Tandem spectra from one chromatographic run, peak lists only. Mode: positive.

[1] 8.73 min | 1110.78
83.92 / 33%
119.36 / 36%
226.95 / 100%
255.08 / 39%
294.93 / 32%
362.93 / 79%
430.91 / 60%
498.89 / 63%
566.88 / 36%
634.91 / 43%

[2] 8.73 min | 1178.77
158.96 / 59%
224.45 / 34%
226.95 / 100%
226.98 / 42%
322.31 / 35%
364.94 / 35%
377.35 / 36%
430.91 / 49%
566.88 / 60%
841.64 / 34%

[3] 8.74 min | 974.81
90.90 / 16%
158.96 / 22%
161.06 / 17%
226.95 / 100%
227.94 / 24%
311.10 / 17%
362.92 / 54%
430.91 / 34%
668.84 / 16%
703.91 / 17%

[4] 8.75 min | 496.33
96.70 / 23%
107.66 / 20%
158.96 / 100%
226.95 / 40%
432.79 / 22%
480.83 / 22%
481.32 / 26%
493.29 / 23%
494.27 / 25%
496.32 / 41%

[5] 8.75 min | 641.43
158.96 / 31%
226.95 / 39%
571.35 / 23%
605.39 / 23%
627.52 / 26%
639.40 / 40%
639.53 / 31%
639.55 / 28%
641.43 / 100%
641.50 / 24%

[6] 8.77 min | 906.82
61.98 / 9%
102.28 / 11%
118.98 / 9%
158.96 / 32%
226.95 / 100%
294.94 / 19%
362.92 / 32%
362.98 / 12%
430.91 / 17%
865.92 / 10%

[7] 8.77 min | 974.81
226.95 / 100%
362.92 / 52%
406.89 / 19%
407.34 / 19%
430.91 / 87%
434.89 / 19%
498.91 / 32%
734.36 / 21%
940.77 / 18%
974.56 / 19%

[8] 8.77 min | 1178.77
52.57 / 29%
145.73 / 30%
158.97 / 34%
226.95 / 90%
226.99 / 33%
362.93 / 100%
430.91 / 58%
488.80 / 34%
498.90 / 54%
767.10 / 37%

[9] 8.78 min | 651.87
48.66 / 50%
143.28 / 67%
158.98 / 55%
226.95 / 70%
242.63 / 50%
634.04 / 60%
637.41 / 50%
648.42 / 100%
649.43 / 58%
650.06 / 57%

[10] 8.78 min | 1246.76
158.96 / 70%
226.95 / 74%
430.91 / 56%
461.30 / 44%
498.89 / 100%
566.88 / 46%
634.88 / 79%
702.87 / 55%
1037.49 / 40%
1247.12 / 59%

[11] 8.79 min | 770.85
158.96 / 49%
226.95 / 100%
262.88 / 13%
294.94 / 20%
362.93 / 20%
613.56 / 14%
701.63 / 14%
738.94 / 15%
768.83 / 15%
770.48 / 14%

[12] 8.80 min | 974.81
141.53 / 18%
158.96 / 40%
226.95 / 100%
227.97 / 19%
362.93 / 55%
430.92 / 65%
498.90 / 27%
566.88 / 25%
595.77 / 28%
664.36 / 21%

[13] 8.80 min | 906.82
158.96 / 27%
159.23 / 11%
226.95 / 100%
272.17 / 11%
276.87 / 11%
283.27 / 12%
357.27 / 11%
362.93 / 21%
430.92 / 36%
702.50 / 11%

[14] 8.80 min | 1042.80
158.97 / 15%
226.95 / 100%
227.96 / 15%
294.94 / 21%
362.93 / 30%
430.91 / 32%
498.90 / 17%
566.90 / 14%
573.35 / 13%
600.33 / 15%

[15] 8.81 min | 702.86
67.69 / 13%
100.89 / 13%
158.97 / 55%
226.95 / 100%
362.93 / 15%
477.41 / 13%
659.73 / 13%
679.49 / 13%
689.21 / 15%
702.47 / 14%

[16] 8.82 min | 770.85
69.39 / 8%
90.98 / 9%
158.96 / 37%
226.95 / 100%
362.92 / 17%
371.16 / 8%
424.86 / 8%
556.51 / 8%
738.01 / 8%
770.70 / 8%

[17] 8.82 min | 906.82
108.02 / 8%
123.08 / 8%
158.96 / 13%
226.95 / 100%
270.98 / 9%
362.93 / 17%
399.24 / 8%
430.91 / 17%
683.07 / 8%
738.64 / 9%

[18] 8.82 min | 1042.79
73.25 / 11%
158.97 / 18%
226.95 / 100%
227.96 / 13%
318.92 / 11%
362.93 / 21%
430.91 / 34%
498.90 / 21%
566.88 / 11%
629.47 / 12%

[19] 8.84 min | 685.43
111.05 / 14%
226.96 / 15%
298.91 / 12%
311.93 / 11%
536.93 / 13%
683.63 / 26%
685.22 / 12%
685.43 / 100%
685.52 / 11%
685.62 / 14%

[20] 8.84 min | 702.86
75.49 / 14%
158.96 / 60%
161.53 / 14%
226.95 / 100%
265.36 / 14%
362.92 / 22%
434.89 / 14%
596.46 / 13%
699.62 / 15%
700.61 / 15%

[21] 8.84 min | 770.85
158.96 / 33%
207.13 / 8%
226.95 / 100%
227.95 / 10%
263.20 / 8%
294.93 / 13%
301.63 / 8%
362.93 / 13%
655.50 / 9%
770.52 / 9%

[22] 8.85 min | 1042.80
158.96 / 25%
226.95 / 100%
294.94 / 18%
353.80 / 14%
362.92 / 22%
430.91 / 48%
432.96 / 15%
497.26 / 15%
498.90 / 18%
805.11 / 15%

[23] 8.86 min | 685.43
158.96 / 13%
230.93 / 12%
291.23 / 11%
342.22 / 11%
496.34 / 12%
682.44 / 11%
683.42 / 15%
683.62 / 24%
685.43 / 100%
685.56 / 16%

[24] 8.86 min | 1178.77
154.75 / 28%
158.96 / 64%
161.27 / 30%
226.95 / 100%
362.93 / 29%
430.91 / 51%
473.23 / 30%
566.89 / 34%
664.78 / 32%
702.87 / 38%

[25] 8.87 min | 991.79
158.96 / 100%
226.95 / 84%
227.95 / 35%
313.02 / 37%
362.92 / 41%
378.89 / 39%
379.91 / 45%
447.33 / 35%
835.58 / 36%
977.48 / 34%

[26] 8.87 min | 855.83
102.13 / 32%
174.94 / 36%
226.95 / 100%
227.96 / 37%
265.13 / 36%
362.92 / 74%
430.25 / 33%
719.66 / 33%
829.24 / 38%
853.74 / 41%

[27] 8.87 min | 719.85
91.00 / 46%
152.16 / 53%
226.95 / 100%
227.95 / 66%
232.09 / 53%
242.93 / 51%
261.88 / 44%
523.39 / 41%
586.41 / 41%
716.45 / 45%

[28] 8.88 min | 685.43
175.03 / 11%
208.94 / 13%
226.95 / 34%
247.14 / 12%
634.10 / 12%
662.45 / 12%
683.42 / 13%
683.63 / 15%
685.44 / 100%
685.56 / 16%

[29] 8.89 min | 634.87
158.96 / 64%
158.98 / 28%
171.12 / 14%
221.16 / 15%
226.95 / 100%
263.15 / 14%
307.15 / 15%
392.96 / 16%
599.49 / 13%
631.41 / 15%

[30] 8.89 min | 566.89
64.65 / 19%
75.46 / 20%
81.18 / 17%
158.96 / 91%
226.95 / 100%
506.38 / 19%
517.15 / 22%
523.49 / 18%
564.82 / 18%
566.80 / 18%

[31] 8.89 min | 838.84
158.96 / 34%
226.95 / 100%
227.95 / 14%
284.91 / 11%
346.79 / 12%
349.21 / 11%
362.92 / 16%
430.91 / 32%
695.84 / 12%
838.53 / 18%

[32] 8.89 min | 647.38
142.07 / 29%
233.11 / 35%
235.12 / 27%
239.08 / 27%
250.96 / 27%
335.05 / 28%
519.80 / 28%
645.49 / 30%
647.39 / 100%
647.43 / 47%

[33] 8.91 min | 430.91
158.96 / 100%
193.07 / 23%
193.43 / 24%
197.38 / 33%
226.95 / 24%
227.96 / 26%
312.30 / 24%
365.18 / 28%
429.28 / 30%
431.27 / 30%

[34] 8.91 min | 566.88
62.37 / 17%
158.96 / 100%
226.95 / 77%
230.93 / 26%
263.17 / 15%
294.94 / 15%
325.10 / 15%
542.03 / 19%
555.37 / 16%
564.84 / 15%

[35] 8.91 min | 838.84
71.54 / 11%
137.88 / 10%
158.96 / 51%
220.52 / 10%
226.95 / 100%
226.98 / 10%
227.95 / 16%
362.92 / 27%
430.92 / 27%
660.87 / 9%

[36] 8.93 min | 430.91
91.25 / 24%
105.21 / 23%
149.10 / 29%
158.96 / 100%
159.00 / 22%
216.43 / 26%
255.16 / 20%
315.19 / 22%
355.18 / 21%
429.25 / 25%

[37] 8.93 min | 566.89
48.15 / 14%
72.28 / 15%
158.96 / 68%
160.97 / 13%
226.95 / 100%
226.99 / 13%
354.25 / 14%
544.35 / 17%
563.38 / 22%
566.69 / 15%

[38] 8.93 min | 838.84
92.59 / 11%
158.97 / 37%
170.08 / 11%
226.95 / 100%
228.96 / 12%
294.93 / 25%
339.14 / 11%
362.93 / 34%
430.91 / 16%
475.79 / 11%

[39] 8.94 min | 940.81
128.95 / 45%
158.96 / 42%
226.85 / 41%
226.95 / 100%
277.13 / 61%
317.12 / 53%
366.96 / 51%
465.23 / 42%
466.85 / 41%
654.50 / 42%

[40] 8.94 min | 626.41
104.46 / 56%
163.04 / 67%
216.92 / 76%
226.95 / 100%
357.14 / 46%
380.75 / 62%
507.31 / 58%
557.46 / 53%
624.54 / 52%
626.41 / 51%

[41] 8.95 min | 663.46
226.95 / 22%
251.13 / 23%
359.22 / 26%
495.26 / 25%
551.32 / 28%
626.93 / 24%
661.48 / 100%
663.17 / 23%
663.42 / 23%
663.44 / 23%

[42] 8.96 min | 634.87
144.94 / 17%
158.96 / 60%
210.84 / 15%
226.95 / 100%
237.10 / 13%
362.93 / 21%
364.18 / 13%
377.47 / 17%
566.42 / 15%
614.76 / 15%

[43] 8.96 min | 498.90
90.97 / 32%
111.47 / 32%
158.96 / 100%
159.97 / 29%
162.93 / 27%
218.62 / 27%
226.92 / 29%
226.95 / 59%
496.31 / 37%
496.82 / 28%

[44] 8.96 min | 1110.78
226.95 / 100%
362.92 / 26%
362.96 / 21%
430.90 / 45%
498.90 / 24%
549.79 / 19%
566.88 / 35%
598.28 / 15%
636.87 / 15%
880.11 / 15%

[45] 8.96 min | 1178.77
226.95 / 100%
362.93 / 28%
400.77 / 16%
430.92 / 23%
430.93 / 32%
498.90 / 21%
566.88 / 19%
634.86 / 16%
636.89 / 16%
834.02 / 17%

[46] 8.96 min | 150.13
58.24 / 64%
107.07 / 55%
116.05 / 52%
120.09 / 53%
121.09 / 37%
122.10 / 37%
124.03 / 48%
133.09 / 37%
135.10 / 100%
150.12 / 77%

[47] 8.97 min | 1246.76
226.95 / 100%
227.96 / 28%
294.94 / 34%
362.93 / 37%
430.91 / 32%
480.20 / 27%
498.90 / 31%
566.89 / 57%
634.86 / 31%
689.75 / 31%

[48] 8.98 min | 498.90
117.06 / 32%
158.96 / 100%
159.00 / 31%
162.94 / 32%
175.16 / 24%
226.95 / 76%
365.11 / 24%
366.90 / 25%
429.29 / 28%
496.33 / 34%

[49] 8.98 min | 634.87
90.98 / 23%
158.96 / 100%
159.97 / 15%
226.95 / 90%
516.83 / 16%
565.12 / 15%
599.40 / 17%
609.39 / 15%
631.55 / 14%
632.42 / 16%

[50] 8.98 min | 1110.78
158.96 / 35%
226.95 / 100%
294.94 / 27%
362.93 / 29%
389.33 / 16%
430.96 / 15%
498.89 / 23%
566.88 / 27%
702.87 / 15%
711.08 / 17%

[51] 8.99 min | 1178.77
106.96 / 21%
158.96 / 34%
160.86 / 23%
226.95 / 100%
362.92 / 55%
430.92 / 33%
495.35 / 21%
566.89 / 36%
641.91 / 22%
702.85 / 49%

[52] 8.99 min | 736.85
185.90 / 18%
199.22 / 18%
214.48 / 18%
226.95 / 100%
227.95 / 18%
294.93 / 22%
338.98 / 19%
371.26 / 18%
446.81 / 20%
595.90 / 19%

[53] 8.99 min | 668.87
158.97 / 63%
165.51 / 22%
178.04 / 24%
226.95 / 100%
311.30 / 32%
312.29 / 29%
384.83 / 21%
389.18 / 22%
389.24 / 24%
605.42 / 22%

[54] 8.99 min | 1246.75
158.96 / 45%
226.95 / 100%
362.92 / 36%
421.20 / 26%
430.91 / 59%
498.90 / 26%
524.88 / 32%
634.88 / 40%
702.83 / 32%
702.85 / 28%

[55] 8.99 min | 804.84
143.81 / 36%
158.96 / 100%
164.21 / 39%
226.95 / 94%
264.92 / 40%
301.21 / 40%
362.92 / 60%
507.89 / 37%
758.82 / 42%
760.84 / 49%

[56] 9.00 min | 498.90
58.14 / 24%
158.97 / 100%
162.94 / 15%
184.89 / 19%
226.95 / 99%
227.95 / 16%
272.18 / 18%
341.28 / 20%
461.29 / 17%
496.84 / 18%

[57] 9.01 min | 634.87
158.97 / 83%
185.48 / 15%
226.95 / 100%
291.24 / 16%
332.23 / 19%
376.28 / 15%
420.80 / 15%
632.55 / 17%
632.95 / 27%
635.08 / 16%

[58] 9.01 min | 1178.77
159.97 / 21%
226.95 / 100%
227.96 / 20%
294.94 / 18%
362.92 / 37%
430.91 / 24%
498.91 / 24%
577.17 / 18%
634.87 / 18%
770.84 / 21%

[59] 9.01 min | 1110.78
159.97 / 13%
159.99 / 13%
176.75 / 13%
202.57 / 15%
226.95 / 100%
362.92 / 47%
430.91 / 50%
498.90 / 13%
498.91 / 22%
566.89 / 29%

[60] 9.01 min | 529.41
140.81 / 24%
158.97 / 33%
185.89 / 25%
193.09 / 29%
240.40 / 25%
443.34 / 26%
473.37 / 24%
519.91 / 24%
526.33 / 36%
529.42 / 100%

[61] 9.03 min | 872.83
120.99 / 22%
135.01 / 21%
181.61 / 26%
226.95 / 100%
227.96 / 21%
362.92 / 65%
366.91 / 31%
498.92 / 35%
522.85 / 28%
642.90 / 23%

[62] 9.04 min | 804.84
88.78 / 21%
158.96 / 24%
226.95 / 100%
243.94 / 28%
329.24 / 43%
362.94 / 42%
566.86 / 20%
613.54 / 21%
701.47 / 20%
787.63 / 21%

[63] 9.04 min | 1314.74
226.95 / 83%
362.93 / 58%
363.93 / 23%
430.92 / 100%
611.85 / 26%
700.38 / 23%
770.84 / 29%
838.74 / 28%
841.80 / 23%
948.74 / 23%

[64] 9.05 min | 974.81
158.96 / 30%
226.95 / 100%
294.94 / 18%
329.24 / 19%
362.92 / 70%
397.22 / 40%
430.91 / 64%
465.22 / 15%
566.91 / 21%
573.94 / 15%

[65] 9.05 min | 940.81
158.96 / 100%
181.09 / 35%
226.95 / 66%
275.17 / 31%
326.21 / 30%
329.24 / 38%
398.23 / 30%
455.20 / 30%
466.21 / 47%
566.87 / 34%

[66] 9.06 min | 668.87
95.09 / 38%
139.04 / 36%
158.97 / 34%
226.95 / 100%
329.24 / 84%
375.25 / 33%
535.39 / 33%
643.10 / 36%
644.47 / 35%
650.09 / 47%

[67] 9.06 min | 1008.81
150.06 / 25%
158.96 / 43%
226.95 / 100%
251.08 / 27%
294.95 / 24%
329.24 / 36%
353.26 / 26%
397.25 / 24%
465.21 / 32%
1006.68 / 25%

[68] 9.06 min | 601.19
158.96 / 46%
226.96 / 84%
236.80 / 37%
329.25 / 100%
330.24 / 68%
576.66 / 44%
598.41 / 60%
599.53 / 39%
601.47 / 44%
601.56 / 49%

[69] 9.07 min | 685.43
226.95 / 4%
329.27 / 4%
330.20 / 4%
370.81 / 4%
566.45 / 4%
683.42 / 5%
683.43 / 6%
685.44 / 100%
685.51 / 11%
685.65 / 4%

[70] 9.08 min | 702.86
61.05 / 14%
140.69 / 17%
158.96 / 81%
226.95 / 100%
248.14 / 14%
329.24 / 23%
330.25 / 20%
362.93 / 16%
435.94 / 14%
699.49 / 15%

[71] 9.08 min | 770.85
130.91 / 18%
158.96 / 35%
226.95 / 100%
294.93 / 36%
329.24 / 35%
330.24 / 60%
363.94 / 18%
397.23 / 23%
430.92 / 21%
767.69 / 18%

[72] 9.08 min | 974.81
158.96 / 45%
226.95 / 100%
329.24 / 51%
330.24 / 21%
362.92 / 45%
430.91 / 45%
465.21 / 23%
498.90 / 18%
703.49 / 22%
704.48 / 17%

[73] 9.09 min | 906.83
140.96 / 14%
153.97 / 14%
158.96 / 38%
226.95 / 100%
295.94 / 14%
320.85 / 13%
329.24 / 21%
362.92 / 33%
430.91 / 36%
465.21 / 24%

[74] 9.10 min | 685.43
149.05 / 6%
162.94 / 5%
226.95 / 16%
329.24 / 9%
341.03 / 6%
402.59 / 6%
619.48 / 6%
643.09 / 6%
683.64 / 9%
685.44 / 100%

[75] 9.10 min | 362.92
82.88 / 29%
156.97 / 35%
158.96 / 100%
159.97 / 35%
161.07 / 32%
184.89 / 39%
193.06 / 41%
226.95 / 54%
227.94 / 34%
361.24 / 39%

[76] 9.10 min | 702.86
158.96 / 44%
195.07 / 9%
226.95 / 100%
230.94 / 10%
305.26 / 10%
329.24 / 37%
433.32 / 9%
669.96 / 9%
670.46 / 14%
699.47 / 9%

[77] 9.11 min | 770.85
158.97 / 55%
226.95 / 100%
227.95 / 15%
289.22 / 14%
329.24 / 22%
330.24 / 19%
362.92 / 21%
430.90 / 29%
565.33 / 14%
735.97 / 14%

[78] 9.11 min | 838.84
158.96 / 23%
214.02 / 6%
226.95 / 100%
294.93 / 19%
329.24 / 15%
362.93 / 13%
397.24 / 15%
430.91 / 18%
465.21 / 6%
498.90 / 8%

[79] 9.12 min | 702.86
123.08 / 11%
158.96 / 74%
172.06 / 9%
210.03 / 8%
226.95 / 100%
227.01 / 9%
329.23 / 13%
362.94 / 14%
430.91 / 12%
700.45 / 9%

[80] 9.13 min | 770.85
52.28 / 7%
107.88 / 8%
158.96 / 42%
226.95 / 100%
294.93 / 8%
341.13 / 7%
362.92 / 24%
365.94 / 7%
516.19 / 7%
770.49 / 9%

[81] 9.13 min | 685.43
123.08 / 17%
162.94 / 20%
175.13 / 16%
226.94 / 18%
230.93 / 23%
329.25 / 17%
655.42 / 15%
685.44 / 100%
685.52 / 25%
685.56 / 17%

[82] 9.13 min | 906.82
158.96 / 24%
226.95 / 100%
294.94 / 10%
329.25 / 10%
362.93 / 26%
363.91 / 11%
430.91 / 29%
465.22 / 12%
498.90 / 14%
689.08 / 9%

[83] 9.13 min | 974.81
85.02 / 9%
158.96 / 20%
226.95 / 100%
294.93 / 20%
329.24 / 11%
362.92 / 42%
430.91 / 59%
438.18 / 10%
470.88 / 10%
566.94 / 10%

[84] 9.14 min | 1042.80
158.96 / 11%
226.95 / 100%
227.95 / 16%
362.93 / 20%
430.91 / 35%
430.96 / 12%
465.23 / 10%
498.90 / 22%
634.85 / 11%
685.44 / 12%

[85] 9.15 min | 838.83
62.79 / 7%
107.86 / 6%
158.96 / 47%
226.95 / 100%
227.96 / 9%
294.94 / 11%
298.97 / 7%
362.92 / 26%
430.91 / 30%
643.15 / 6%

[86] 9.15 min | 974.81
77.97 / 8%
158.96 / 25%
226.95 / 100%
273.78 / 8%
294.93 / 12%
362.92 / 33%
430.91 / 35%
431.91 / 9%
498.90 / 14%
566.89 / 9%

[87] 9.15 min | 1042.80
158.96 / 40%
161.67 / 17%
226.95 / 100%
362.92 / 50%
430.91 / 32%
498.89 / 21%
566.89 / 30%
592.85 / 17%
685.43 / 21%
686.44 / 20%

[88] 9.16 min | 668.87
158.96 / 33%
158.99 / 13%
226.95 / 100%
230.93 / 13%
298.92 / 13%
303.85 / 12%
329.24 / 12%
430.91 / 21%
465.23 / 15%
605.37 / 12%

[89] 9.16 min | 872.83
54.27 / 15%
158.96 / 14%
226.95 / 100%
291.15 / 15%
362.93 / 16%
430.91 / 24%
452.35 / 16%
605.86 / 15%
870.57 / 18%
870.84 / 14%

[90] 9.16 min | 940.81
158.97 / 43%
218.91 / 17%
226.95 / 100%
279.11 / 20%
294.94 / 16%
362.93 / 48%
430.91 / 26%
566.90 / 18%
664.10 / 16%
883.75 / 16%

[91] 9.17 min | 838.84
158.96 / 32%
226.95 / 100%
228.95 / 9%
294.94 / 11%
362.92 / 23%
366.90 / 5%
430.91 / 11%
566.89 / 5%
783.34 / 5%
817.86 / 5%

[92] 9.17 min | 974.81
158.96 / 11%
226.95 / 100%
228.96 / 7%
362.92 / 29%
430.91 / 13%
465.23 / 7%
466.21 / 7%
498.89 / 14%
566.89 / 7%
758.74 / 6%

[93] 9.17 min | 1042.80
134.45 / 16%
158.96 / 38%
166.08 / 15%
226.95 / 100%
294.94 / 15%
362.92 / 46%
363.92 / 15%
430.91 / 51%
566.88 / 20%
634.87 / 24%

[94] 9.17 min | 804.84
128.95 / 19%
158.96 / 44%
216.97 / 24%
226.95 / 100%
329.24 / 30%
362.92 / 27%
366.91 / 20%
430.92 / 41%
465.22 / 23%
711.27 / 20%

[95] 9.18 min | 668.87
158.96 / 77%
181.12 / 42%
226.95 / 100%
227.95 / 52%
311.30 / 36%
329.24 / 56%
329.27 / 34%
348.25 / 38%
362.92 / 62%
430.92 / 43%

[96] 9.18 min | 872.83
128.96 / 35%
226.95 / 100%
252.97 / 37%
294.93 / 35%
329.24 / 45%
362.92 / 76%
430.90 / 37%
465.21 / 38%
566.89 / 42%
711.68 / 33%

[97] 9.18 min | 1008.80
158.97 / 100%
174.93 / 45%
227.95 / 32%
243.94 / 31%
329.24 / 60%
333.13 / 34%
362.92 / 54%
465.20 / 34%
575.95 / 37%
1003.84 / 35%

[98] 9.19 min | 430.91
52.79 / 16%
68.59 / 18%
81.42 / 18%
90.98 / 29%
158.96 / 100%
158.99 / 17%
161.02 / 20%
218.13 / 17%
226.95 / 18%
357.19 / 18%

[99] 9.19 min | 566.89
99.31 / 11%
138.77 / 11%
158.96 / 100%
226.95 / 98%
227.95 / 14%
228.02 / 12%
338.92 / 11%
344.30 / 12%
564.39 / 19%
565.13 / 14%

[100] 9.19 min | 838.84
158.96 / 36%
173.08 / 9%
183.49 / 9%
219.22 / 8%
226.95 / 100%
227.00 / 15%
227.95 / 20%
362.93 / 32%
430.91 / 26%
634.86 / 13%

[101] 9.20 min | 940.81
90.98 / 20%
106.96 / 20%
158.97 / 39%
226.95 / 100%
275.13 / 22%
320.19 / 20%
366.89 / 21%
430.92 / 31%
432.54 / 24%
718.87 / 22%

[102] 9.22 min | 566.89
105.73 / 24%
109.10 / 24%
158.22 / 25%
158.59 / 22%
158.96 / 82%
184.36 / 22%
226.95 / 100%
230.93 / 23%
275.17 / 25%
302.11 / 24%

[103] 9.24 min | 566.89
49.91 / 18%
64.96 / 18%
90.98 / 17%
93.50 / 17%
137.13 / 19%
154.71 / 17%
158.97 / 39%
177.08 / 17%
226.95 / 100%
361.13 / 17%

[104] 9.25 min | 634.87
67.44 / 23%
115.90 / 24%
132.22 / 22%
158.96 / 79%
200.10 / 25%
226.82 / 22%
226.95 / 100%
227.96 / 28%
419.32 / 23%
598.36 / 28%

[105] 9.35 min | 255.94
98.97 / 36%
108.25 / 26%
112.93 / 29%
140.92 / 100%
158.93 / 46%
176.94 / 31%
205.93 / 34%
230.93 / 27%
237.92 / 35%
240.91 / 31%

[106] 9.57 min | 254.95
134.94 / 27%
156.89 / 27%
165.90 / 27%
167.91 / 50%
176.94 / 27%
178.92 / 32%
183.91 / 46%
198.93 / 46%
234.95 / 100%
252.95 / 42%

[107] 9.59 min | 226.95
89.94 / 32%
90.98 / 32%
100.93 / 48%
111.07 / 34%
129.96 / 34%
138.96 / 100%
156.97 / 59%
181.42 / 32%
184.97 / 38%
221.95 / 33%

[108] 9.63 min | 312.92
146.92 / 65%
153.95 / 68%
170.93 / 66%
199.88 / 53%
207.42 / 63%
237.39 / 55%
247.69 / 60%
276.91 / 100%
294.92 / 78%
299.91 / 63%

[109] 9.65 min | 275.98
60.84 / 28%
165.90 / 60%
167.92 / 29%
168.92 / 51%
183.91 / 46%
194.91 / 30%
195.91 / 42%
198.93 / 100%
216.94 / 46%
234.95 / 79%

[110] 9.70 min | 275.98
168.92 / 31%
181.91 / 37%
183.91 / 37%
185.93 / 38%
198.93 / 96%
199.93 / 37%
210.89 / 30%
216.94 / 50%
217.94 / 36%
234.95 / 100%

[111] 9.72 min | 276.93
152.96 / 43%
183.92 / 100%
185.92 / 48%
198.96 / 75%
199.93 / 60%
201.95 / 42%
203.94 / 89%
209.42 / 41%
216.94 / 78%
234.95 / 89%

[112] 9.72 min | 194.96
71.76 / 40%
120.96 / 44%
138.95 / 41%
142.42 / 41%
148.55 / 43%
156.96 / 62%
162.99 / 54%
174.98 / 100%
175.95 / 53%
194.91 / 42%

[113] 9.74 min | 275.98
167.92 / 73%
168.92 / 44%
178.92 / 33%
180.92 / 40%
186.93 / 35%
198.93 / 63%
213.92 / 43%
216.94 / 58%
234.95 / 100%
236.95 / 37%

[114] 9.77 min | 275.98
153.92 / 26%
168.93 / 31%
183.91 / 72%
185.92 / 30%
198.93 / 66%
199.93 / 49%
213.92 / 27%
216.94 / 63%
234.95 / 100%
235.94 / 30%

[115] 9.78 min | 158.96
87.46 / 54%
88.95 / 55%
98.98 / 51%
129.51 / 55%
131.97 / 58%
133.98 / 100%
134.93 / 46%
134.96 / 49%
135.91 / 55%
142.99 / 55%

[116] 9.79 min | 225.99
104.96 / 31%
115.94 / 31%
138.96 / 48%
145.93 / 56%
156.98 / 100%
168.94 / 30%
177.90 / 31%
178.91 / 31%
184.97 / 60%
202.94 / 39%

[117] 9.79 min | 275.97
133.91 / 35%
168.93 / 27%
185.95 / 28%
195.91 / 34%
198.93 / 59%
213.93 / 27%
216.94 / 37%
226.90 / 27%
234.95 / 100%
235.95 / 49%

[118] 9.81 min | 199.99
115.45 / 32%
120.95 / 49%
122.95 / 40%
125.18 / 33%
138.96 / 73%
156.96 / 100%
158.96 / 39%
158.97 / 49%
174.97 / 71%
176.98 / 51%

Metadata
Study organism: Actinomyces
Acquired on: maXis
Dataset: ICBG Stuffs Upload
Repository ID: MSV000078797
